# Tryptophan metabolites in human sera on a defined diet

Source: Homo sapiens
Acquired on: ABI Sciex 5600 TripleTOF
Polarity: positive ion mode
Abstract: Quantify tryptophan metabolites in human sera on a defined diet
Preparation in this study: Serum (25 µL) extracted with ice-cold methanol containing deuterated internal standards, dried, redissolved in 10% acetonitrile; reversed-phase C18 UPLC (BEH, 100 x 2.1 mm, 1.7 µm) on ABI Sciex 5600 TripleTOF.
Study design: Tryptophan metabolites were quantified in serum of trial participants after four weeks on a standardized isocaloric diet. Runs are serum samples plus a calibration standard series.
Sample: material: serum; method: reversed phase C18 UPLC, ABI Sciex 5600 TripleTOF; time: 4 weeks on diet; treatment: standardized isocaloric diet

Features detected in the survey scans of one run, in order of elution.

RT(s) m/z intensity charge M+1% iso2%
637 235.194 2.9e2 - - -
637 311.182 2.7e2 - - -
637 384.279 2.5e2 - - -
637 281.206 2.4e2 - - -
637 235.157 2.2e2 - - -
637 327.116 1.6e2 - - -
637 328.286 1.3e2 - - -
637 191.127 1.1e2 - - -
637 182.980 8.0e1 - - -
639 279.188 8.1e2 - - -
639 471.276 6.4e2 - - -
639 321.204 4.5e2 - - -
639 431.277 3.7e2 - - -
639 355.215 3.6e2 - - -
639 348.256 1.2e2 - - -
644 354.301 6.1e2 - - -
644 383.248 4.8e2 - - -
644 441.305 1.2e2 - - -
646 229.167 9.4e2 - - -
646 279.124 4.4e2 - - -
646 251.151 4.1e2 - - -
646 213.172 2.3e2 - - -
646 121.111 1.7e2 - - -
646 173.153 1.4e2 - - -
646 156.122 1.1e2 - - -
646 125.975 7.9e1 - - -
649 153.105 7.2e2 - - -
649 107.094 6.6e2 - - -
649 135.092 6.2e2 - - -
649 143.119 4.7e2 - - -
649 93.077 1.0e2 - - -
651 248.188 3.3e2 - - -
651 413.263 2.3e2 - - -
651 295.189 2.3e2 - - -
651 331.248 2.2e2 - - -
651 453.261 1.5e2 - - -
651 465.498 1.3e2 - - -
651 268.134 1.1e2 - - -
653 315.170 8.0e2 - - -
656 308.254 9.3e2 - - -
